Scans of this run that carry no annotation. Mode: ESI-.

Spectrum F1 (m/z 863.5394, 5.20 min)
78.0711; 19
79.0326; 17
213.0155; 49
219.0096; 100
294.0155; 21
295.2029; 22
350.0138; 22
580.3013; 19

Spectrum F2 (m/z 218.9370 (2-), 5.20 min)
60.9255; 8
60.9293; 12
61.9870; 10
127.8689; 14
128.8699; 10
129.8663; 35
132.9897; 11
154.9925; 11
160.8418; 100
170.9875; 20
174.9895; 62
175.0369; 14
178.9926; 33
184.8767; 18
190.9926; 21
198.9814; 36
199.0000; 41
199.0166; 10
201.8350; 36
201.8793; 15
202.8866; 13

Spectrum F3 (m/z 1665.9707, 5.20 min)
115.6150; 25
128.8407; 28
184.6026; 23
301.7098; 100
513.9609; 24
711.9575; 94
730.8855; 30
746.8879; 26

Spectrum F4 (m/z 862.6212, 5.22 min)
191.2440; 53
213.0151; 100
231.2220; 58
243.7749; 50
367.0214; 49

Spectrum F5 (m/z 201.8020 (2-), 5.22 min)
141.8674; 4
159.8934; 7
164.8357; 100
166.8327; 31
201.8019; 81
219.8454; 7

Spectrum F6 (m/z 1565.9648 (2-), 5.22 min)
132.0897; 8
150.6263; 7
215.2537; 100
239.0312; 8
266.5634; 8

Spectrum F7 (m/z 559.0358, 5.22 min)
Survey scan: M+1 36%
58.0427; 2
119.9349; 2
160.8410; 2
215.2498; 29
493.1826; 2
539.0227; 2
559.0361; 100

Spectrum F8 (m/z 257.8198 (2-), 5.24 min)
219.8455; 46
221.8425; 100
257.8197; 3

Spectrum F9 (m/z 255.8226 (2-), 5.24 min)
219.8455; 100
255.8227; 2

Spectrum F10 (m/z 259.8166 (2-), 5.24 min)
219.0261; 5
221.8425; 100
223.8395; 63
238.9934; 2
259.8169; 3

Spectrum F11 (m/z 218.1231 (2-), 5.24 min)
60.5691; 2
125.8723; 2
127.8695; 100
128.8777; 6
158.8459; 3
159.8595; 27
172.8673; 3
174.9902; 5
178.9916; 2
181.8971; 5
198.9821; 3
198.9994; 3

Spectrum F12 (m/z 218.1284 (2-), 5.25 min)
127.8696; 100
128.8779; 7
158.8462; 3
159.8596; 26
172.8672; 4
174.9889; 3
178.9925; 3
181.8964; 6
198.9991; 2

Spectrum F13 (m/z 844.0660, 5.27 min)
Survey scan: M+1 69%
215.9621; 22
215.9870; 100
399.3119; 11
400.8080; 10

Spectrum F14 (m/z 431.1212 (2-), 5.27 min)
55.6553; 4
56.3988; 4
60.9278; 10
125.0957; 4
128.8663; 4
132.3136; 4
143.0501; 4
160.8417; 9
162.8385; 13
173.0581; 45
199.0375; 67
225.3771; 4
231.0091; 6
231.0749; 100
245.0711; 4
301.6543; 15
350.9884; 5
390.7742; 4
390.9966; 13
411.0042; 23
431.1201; 20

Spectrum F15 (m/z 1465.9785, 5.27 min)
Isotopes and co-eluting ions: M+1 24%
148.9292; 34
195.9514; 37
218.0368; 100
218.0621; 96
1205.9564; 41

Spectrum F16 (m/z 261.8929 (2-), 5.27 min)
60.5715; 5
99.9248; 4
123.0934; 3
160.8417; 27
181.8974; 3
184.8764; 4
201.8354; 4
202.8869; 8
210.8922; 11
219.0109; 14
219.8455; 100
220.8546; 7
223.8395; 60
224.9086; 9
225.8371; 10
228.9035; 22
229.9206; 3
242.9181; 23
243.8097; 4
246.8696; 45
261.8927; 56
279.8571; 10

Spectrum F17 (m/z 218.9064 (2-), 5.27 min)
60.5683; 12
61.9872; 10
127.8694; 20
128.8704; 13
129.8663; 37
132.9904; 13
142.8981; 12
157.8848; 10
160.8416; 100
161.8576; 11
170.9869; 24
174.9896; 64
175.0369; 17
178.9922; 33
184.8763; 22
190.9919; 21
198.9810; 33
198.9997; 37
201.8347; 53
201.8803; 14
202.8873; 23

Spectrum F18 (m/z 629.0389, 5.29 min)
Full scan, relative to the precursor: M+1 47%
52.9670; 1
106.8891; 1
455.3137; 2
629.0391; 100

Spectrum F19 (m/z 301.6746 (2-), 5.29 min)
52.4517; 11
59.3848; 12
60.0873; 12
60.5672; 14
107.7208; 11
175.2149; 11
175.2335; 14
180.9866; 12
199.8218; 12
219.0990; 18
219.1252; 47
221.8430; 39
223.8395; 25
240.3166; 12
240.9898; 23
248.8672; 15
252.9922; 18
262.8828; 18
263.8897; 100
264.8805; 12
265.8878; 52

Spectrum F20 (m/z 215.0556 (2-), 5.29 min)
122.8934; 4
125.8725; 100
126.8803; 6
128.9950; 3
153.1275; 2
157.8627; 28
159.0420; 3
166.9922; 5
170.8701; 4
182.8587; 9
186.8978; 3
194.9872; 12
195.0062; 3
197.1181; 3
219.1158; 5

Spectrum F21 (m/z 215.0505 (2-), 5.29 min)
122.8935; 3
125.8725; 100
126.8803; 8
128.9951; 3
153.1273; 2
157.8625; 28
159.0418; 2
166.9924; 7
170.8705; 4
182.8596; 9
186.8978; 4
194.9871; 14
195.0074; 3
197.1184; 3
219.1102; 6

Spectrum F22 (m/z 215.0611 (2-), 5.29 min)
60.5658; 2
122.8933; 5
125.8725; 100
126.8805; 7
128.9949; 3
157.8627; 29
166.9918; 6
170.8706; 4
171.1015; 3
182.8596; 9
186.8977; 3
194.9872; 13
195.0066; 4
197.1179; 3
219.1037; 6

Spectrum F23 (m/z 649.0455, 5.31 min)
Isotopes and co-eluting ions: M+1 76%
74.0273; 1
98.9068; 1
213.0155; 3
215.1687; 4
215.1945; 18
347.0139; 2
367.0212; 2
387.0213; 3
435.0231; 21
619.2076; 1
629.0397; 3
649.0463; 100

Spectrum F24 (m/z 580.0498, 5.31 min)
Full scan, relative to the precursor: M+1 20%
60.9232; 2
100.1208; 1
160.8422; 1
239.7817; 1
243.2759; 1
254.8824; 1
353.0375; 1
367.0340; 7
491.0464; 1
559.0341; 2
560.0443; 2
580.0502; 100

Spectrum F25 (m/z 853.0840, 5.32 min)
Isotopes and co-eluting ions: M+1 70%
213.0135; 13
215.9355; 28
215.9610; 100
442.4960; 13
853.0843; 52

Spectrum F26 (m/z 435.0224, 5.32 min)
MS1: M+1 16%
54.0120; 1
195.1471; 1
298.8110; 1
307.0013; 1
327.0076; 3
347.0117; 3
395.0078; 1
396.0944; 1
415.0144; 2
435.0234; 100

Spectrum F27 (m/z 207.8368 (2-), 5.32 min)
125.8725; 54
127.8695; 100
157.8625; 14
159.8596; 25
162.8387; 44
163.8465; 43
163.9857; 2
207.8377; 5

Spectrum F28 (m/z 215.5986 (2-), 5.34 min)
125.8725; 100
126.8803; 8
157.8626; 29
166.9921; 3
170.8710; 4
194.9871; 3
219.1058; 3

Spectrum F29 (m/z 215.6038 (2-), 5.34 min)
122.8935; 2
125.8725; 100
126.8801; 7
157.8625; 29
166.9922; 3
170.8705; 4
194.9872; 4
219.0969; 3

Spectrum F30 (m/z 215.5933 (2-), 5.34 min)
122.8935; 2
125.8724; 100
126.8803; 7
157.8625; 25
166.9920; 3
170.8708; 4
194.9877; 3
219.0866; 3

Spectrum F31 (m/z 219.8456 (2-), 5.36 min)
129.8665; 2
160.8416; 6
166.8656; 1
184.8761; 1
201.8347; 2
201.8798; 1
202.8870; 2
219.8455; 100

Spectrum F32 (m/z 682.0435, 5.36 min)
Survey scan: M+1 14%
70.1040; 4
143.0108; 16
213.0141; 37
218.9320; 19
229.0107; 9
239.0113; 6
433.0254; 4
453.0335; 100
650.0542; 8
682.0450; 47

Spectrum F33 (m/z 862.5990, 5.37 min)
99.1238; 24
163.2028; 24
168.0399; 23
213.0152; 77
219.0002; 100

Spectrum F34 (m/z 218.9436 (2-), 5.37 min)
127.8695; 15
128.8694; 15
129.8664; 35
154.9921; 10
159.8935; 9
160.8417; 100
161.8562; 10
170.9872; 23
174.9899; 50
175.0366; 11
178.9923; 18
184.8765; 21
190.9922; 9
198.9816; 26
198.9995; 23
201.8347; 45
201.8795; 22
202.8867; 15

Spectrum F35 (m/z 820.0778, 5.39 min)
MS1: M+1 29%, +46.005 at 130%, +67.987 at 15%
60.9217; 39
374.6711; 18
701.4951; 30
778.9492; 16
820.0735; 100

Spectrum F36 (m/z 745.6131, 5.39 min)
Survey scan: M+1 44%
57.9355; 47
60.9179; 91
60.9262; 54
60.9291; 48
60.9413; 44
74.0985; 51
88.0631; 47
154.0863; 52
205.9795; 58
301.7061; 100
488.4503; 55
567.8980; 56
653.0914; 52

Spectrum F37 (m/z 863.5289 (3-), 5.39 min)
219.3815; 100
435.0203; 49
1117.9058; 35
1284.9495; 35

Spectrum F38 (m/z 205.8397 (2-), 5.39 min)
123.8770; 2
125.8724; 100
157.8625; 25
160.8416; 28
161.8495; 25
205.8395; 4
217.0324; 3

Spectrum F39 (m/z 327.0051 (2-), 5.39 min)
54.0848; 2
60.6516; 4
217.0039; 6
217.0309; 7
240.9894; 3
262.1039; 2
278.9854; 2
286.9903; 9
307.0012; 24
309.2466; 3
310.9956; 2
327.0058; 100
341.9847; 2

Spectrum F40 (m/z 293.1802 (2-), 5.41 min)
60.9273; 2
77.5868; 1
92.9946; 2
96.9591; 53
133.7341; 1
145.3003; 1
162.8381; 2
164.8368; 2
169.6208; 1
244.9858; 2
252.9873; 2
272.9978; 5
293.1798; 100

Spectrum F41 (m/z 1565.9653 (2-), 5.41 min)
121.8675; 43
144.5719; 44
207.4863; 43
209.6754; 48
301.6406; 100
339.5038; 54
710.7238; 86
787.2291; 47
953.6251; 57
1103.7250; 56
1149.5453; 55

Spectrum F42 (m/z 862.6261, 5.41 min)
103.9423; 24
161.0620; 23
213.0149; 53
219.0462; 100
223.1176; 27
243.8462; 25
856.2271; 25

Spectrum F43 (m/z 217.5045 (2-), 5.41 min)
125.8723; 4
127.8696; 100
128.8774; 8
133.0449; 2
145.0261; 6
158.8459; 2
159.8596; 29
172.8671; 4
172.9926; 12
181.8972; 4
197.0025; 2
219.0360; 3
219.0622; 2

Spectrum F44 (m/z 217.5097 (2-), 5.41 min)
125.8724; 3
126.8727; 2
127.8695; 100
128.8776; 7
133.0451; 2
145.0263; 7
156.8938; 2
158.8458; 4
159.8597; 28
172.8675; 4
172.9930; 11
181.8979; 6
197.0031; 3
219.0355; 6

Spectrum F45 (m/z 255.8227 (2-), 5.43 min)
217.8500; 2
219.8455; 100

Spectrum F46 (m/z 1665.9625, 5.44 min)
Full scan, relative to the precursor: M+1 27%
150.0966; 61
155.9095; 72
173.1636; 60
283.7340; 72
701.8348; 100
1431.6088; 73
1522.6108; 69

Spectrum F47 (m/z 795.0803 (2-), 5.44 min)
57.6662; 18
60.5703; 34
196.0544; 20
213.0141; 24
219.0296; 100
273.0518; 20
297.3138; 20
299.3484; 22
417.1743; 21
795.0743; 78

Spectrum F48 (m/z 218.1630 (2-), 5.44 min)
127.8695; 100
128.8779; 7
159.8596; 26
172.8678; 3
174.9896; 6
181.8979; 5
198.9819; 3

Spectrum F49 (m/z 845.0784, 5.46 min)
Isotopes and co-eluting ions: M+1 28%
117.9733; 10
215.9727; 100
301.7051; 18
423.4534; 11
845.0756; 22

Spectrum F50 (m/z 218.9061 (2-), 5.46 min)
60.7259; 18
127.8694; 23
128.8698; 17
129.8666; 37
154.9918; 13
160.8416; 100
161.8558; 13
170.9871; 20
174.9897; 72
175.0369; 15
178.9920; 34
184.8768; 22
190.9922; 19
198.9818; 47
198.9997; 27
201.8348; 59
201.8792; 18
202.8876; 26
216.0959; 76

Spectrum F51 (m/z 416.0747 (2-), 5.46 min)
50.9835; 2
52.2123; 2
57.5213; 2
60.6024; 5
64.7222; 2
66.7808; 2
74.0525; 2
92.1286; 3
127.8696; 3
128.8774; 8
140.9506; 3
151.3609; 3
160.8417; 100
162.8383; 10
218.0481; 15
381.1062; 3

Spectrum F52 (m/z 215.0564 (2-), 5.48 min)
60.5663; 2
116.9952; 2
122.8933; 5
125.8725; 100
126.8803; 6
128.9950; 3
153.1280; 3
157.8625; 28
166.9924; 8
170.8701; 3
182.8595; 10
186.8977; 4
194.9872; 10
195.0058; 3
219.1126; 5
219.1389; 2

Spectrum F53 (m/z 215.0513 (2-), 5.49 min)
60.5680; 2
116.9950; 2
122.8935; 4
125.8725; 100
126.8801; 8
128.9953; 3
153.1284; 3
157.8627; 25
159.0423; 3
166.9924; 8
170.8704; 3
182.8590; 9
186.8976; 3
194.9874; 12
195.0059; 2
219.1128; 6

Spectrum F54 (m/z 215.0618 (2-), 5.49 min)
60.5657; 3
122.8933; 5
125.8725; 100
126.8802; 6
128.9951; 4
153.1277; 3
157.8625; 25
159.0425; 4
166.9926; 8
170.8699; 3
182.8610; 9
194.9874; 11
195.0073; 3
197.1187; 3
219.1034; 7

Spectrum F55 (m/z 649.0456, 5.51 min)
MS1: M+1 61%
62.9745; 1
165.9855; 1
174.1803; 1
213.0150; 2
215.1874; 22
286.0027; 2
294.1947; 2
347.0132; 3
350.3797; 1
387.0255; 2
435.0227; 20
580.0442; 2
629.0345; 3
649.0465; 100

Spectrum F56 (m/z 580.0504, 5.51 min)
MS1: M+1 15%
60.9215; 1
60.9244; 1
69.9399; 1
164.8927; 1
251.1885; 1
347.0297; 1
367.0361; 8
491.0464; 2
495.5269; 1
559.0361; 2
560.0460; 2
580.0505; 100

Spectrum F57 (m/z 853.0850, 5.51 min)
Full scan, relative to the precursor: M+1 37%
68.9684; 14
215.9397; 92
215.9661; 73
250.2406; 18
301.7073; 22
404.7220; 16
544.6484; 18
853.0940; 100

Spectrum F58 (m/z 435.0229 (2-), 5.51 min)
60.7258; 1
60.7290; 1
76.6808; 1
101.0684; 1
131.0025; 1
137.2917; 1
216.0697; 2
216.0961; 4
307.0003; 1
327.0045; 2
347.0122; 2
374.9915; 1
395.0097; 1
415.0136; 2
435.0234; 100

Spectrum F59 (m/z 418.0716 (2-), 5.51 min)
60.7254; 5
75.5295; 2
96.3768; 2
102.0236; 2
142.5757; 2
160.8418; 6
162.8387; 100
164.8359; 4
172.4617; 2
188.2849; 2
216.0751; 25
255.4289; 3

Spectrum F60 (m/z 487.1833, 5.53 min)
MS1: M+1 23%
55.8935; 4
69.9386; 4
73.0397; 77
85.0399; 10
125.8723; 12
126.8800; 6
164.8355; 9
173.0581; 12
215.7740; 44
259.1068; 100
339.1977; 5
414.1646; 30
487.1831; 60

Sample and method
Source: Danio rerio
Acquired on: Thermo Q Exactive HF-X Orbitrap
Method: reversed phase C18, positive/negative switching, lipidomics
Genotype: tango2 mutant
Material: muscle
Time: 4 weeks
Sample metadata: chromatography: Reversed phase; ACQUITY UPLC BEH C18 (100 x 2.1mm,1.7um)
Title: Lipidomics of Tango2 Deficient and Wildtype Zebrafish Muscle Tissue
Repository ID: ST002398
